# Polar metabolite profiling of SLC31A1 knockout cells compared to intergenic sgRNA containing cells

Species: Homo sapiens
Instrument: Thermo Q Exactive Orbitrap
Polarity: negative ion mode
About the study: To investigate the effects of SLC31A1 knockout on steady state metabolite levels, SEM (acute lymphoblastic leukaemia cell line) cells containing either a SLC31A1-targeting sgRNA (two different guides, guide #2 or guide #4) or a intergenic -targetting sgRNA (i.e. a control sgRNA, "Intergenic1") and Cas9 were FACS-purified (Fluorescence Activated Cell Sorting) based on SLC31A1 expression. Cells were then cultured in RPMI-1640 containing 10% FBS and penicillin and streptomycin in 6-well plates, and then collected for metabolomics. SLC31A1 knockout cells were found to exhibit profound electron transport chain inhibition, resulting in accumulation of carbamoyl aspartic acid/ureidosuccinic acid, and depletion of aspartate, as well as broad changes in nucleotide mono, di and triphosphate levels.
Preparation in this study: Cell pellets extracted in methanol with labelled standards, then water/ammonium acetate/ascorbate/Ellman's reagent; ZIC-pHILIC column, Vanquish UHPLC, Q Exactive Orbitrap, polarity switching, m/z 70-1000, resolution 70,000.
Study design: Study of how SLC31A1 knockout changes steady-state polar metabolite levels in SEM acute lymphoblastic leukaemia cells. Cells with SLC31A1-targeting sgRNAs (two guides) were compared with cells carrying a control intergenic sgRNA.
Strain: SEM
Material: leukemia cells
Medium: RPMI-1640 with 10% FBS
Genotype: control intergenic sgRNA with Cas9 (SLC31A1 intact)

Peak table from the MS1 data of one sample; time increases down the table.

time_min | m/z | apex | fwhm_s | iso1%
18.44 | 246.904 | 1.9e5 | 13 | -
18.44 | 750.714 | 1.9e5 | 6 | -
18.44 | 644.746 | 1.7e5 | 7 | -
18.44 | 424.829 | 1.4e5 | 7 | -
18.44 | 363.860 | 1.2e5 | 7 | -
18.44 | 656.755 | 1.1e5 | 5 | -
18.44 | 288.896 | 9.1e4 | 12 | -
18.46 | 432.816 | 5.8e5 | 8 | 8
18.46 | 472.808 | 2.7e5 | 10 | -
18.46 | 538.779 | 1.8e5 | 8 | -
18.46 | 578.773 | 1.2e5 | 8 | -
18.46 | 766.688 | 1.2e5 | 8 | -
18.46 | 872.653 | 9.7e4 | 5 | -
18.46 | 652.733 | 8.8e4 | 6 | -
18.46 | 432.921 | 8.7e4 | 33 | -
18.48 | 366.844 | 5.6e5 | 10 | -
18.48 | 660.720 | 1.4e5 | 5 | -
18.48 | 594.747 | 9.7e4 | 7 | -
18.50 | 326.852 | 8.8e5 | 11 | 3
18.50 | 200.942 | 2.4e5 | 19 | -
18.50 | 488.782 | 2.2e5 | 8 | -
18.50 | 554.755 | 1.5e5 | 8 | -
18.50 | 676.696 | 1.2e5 | 5 | -
18.50 | 161.957 | 1.1e5 | 20 | -
18.50 | 440.803 | 9.7e4 | 6 | 46
18.52 | 260.880 | 1.3e6 | 14 | 3
18.52 | 182.931 | 9.7e5 | 20 | 2
18.52 | 448.790 | 4.6e5 | 8 | -
18.52 | 382.818 | 4.3e5 | 14 | -
18.52 | 156.952 | 2.7e5 | 21 | -
18.52 | 570.729 | 1.5e5 | 8 | -
18.52 | 140.940 | 1.3e5 | 20 | -
18.52 | 692.670 | 1.0e5 | 6 | -
18.52 | 798.635 | 8.3e4 | 6 | -
18.54 | 504.756 | 1.8e5 | 11 | -
18.54 | 384.816 | 8.8e4 | 30 | -
18.56 | 342.826 | 7.0e5 | 22 | 4
18.56 | 464.764 | 3.3e5 | 24 | 9
18.56 | 586.703 | 1.2e5 | 24 | -
18.58 | 398.792 | 3.8e5 | 22 | -
18.58 | 194.908 | 3.5e5 | 16 | -
18.58 | 141.974 | 1.2e5 | 19 | -
18.60 | 162.948 | 1.4e5 | 21 | -
18.60 | 74.968 | 1.0e5 | 22 | -
18.62 | 276.854 | 9.3e5 | 17 | 4
18.62 | 198.905 | 7.4e5 | 16 | -
18.62 | 138.020 | 3.8e5 | 11 | -
18.62 | 480.737 | 3.0e5 | 19 | 7
18.62 | 602.676 | 1.4e5 | 16 | -
18.62 | 320.844 | 1.2e5 | 17 | -
18.62 | 156.913 | 1.0e5 | 15 | -
18.64 | 72.970 | 1.3e6 | 21 | -
18.64 | 154.915 | 6.4e5 | 16 | -
18.64 | 358.800 | 5.0e5 | 18 | 5
18.64 | 292.828 | 3.5e5 | 13 | -
18.64 | 119.002 | 1.6e5 | 18 | -
18.64 | 520.730 | 1.3e5 | 21 | -
18.64 | 200.903 | 1.1e5 | 16 | -
18.64 | 216.916 | 9.0e4 | 17 | -
18.64 | 580.695 | 8.4e4 | 16 | -
18.66 | 414.766 | 2.4e5 | 17 | -
18.66 | 374.774 | 1.8e5 | 13 | -
18.66 | 496.711 | 1.6e5 | 15 | -
18.66 | 97.984 | 1.6e5 | 21 | -
18.66 | 336.818 | 1.3e5 | 13 | -
18.66 | 400.790 | 1.1e5 | 23 | -
18.66 | 294.826 | 9.8e4 | 13 | -
18.70 | 156.908 | 2.3e5 | 37 | -
18.70 | 536.703 | 9.7e4 | 16 | -
18.70 | 160.910 | 8.6e4 | 37 | -
18.86 | 94.993 | 4.9e5 | 40 | -
18.94 | 432.816 | 1.8e5 | 20 | -
18.96 | 94.993 | 5.1e5 | 9 | -
19.02 | 310.878 | 2.9e5 | 32 | -
19.02 | 416.842 | 1.2e5 | 28 | -
19.06 | 350.870 | 1.9e5 | 28 | -
19.08 | 96.977 | 2.0e5 | 18 | -
19.13 | 94.993 | 5.1e5 | 10 | -
19.43 | 94.993 | 5.5e5 | 15 | -
19.43 | 80.965 | 2.3e5 | 17 | -
19.51 | 135.030 | 3.2e5 | 28 | -
19.62 | 121.029 | 2.0e5 | 36 | -
19.78 | 94.993 | 5.6e5 | 20 | -
19.92 | 94.993 | 5.8e5 | 6 | -
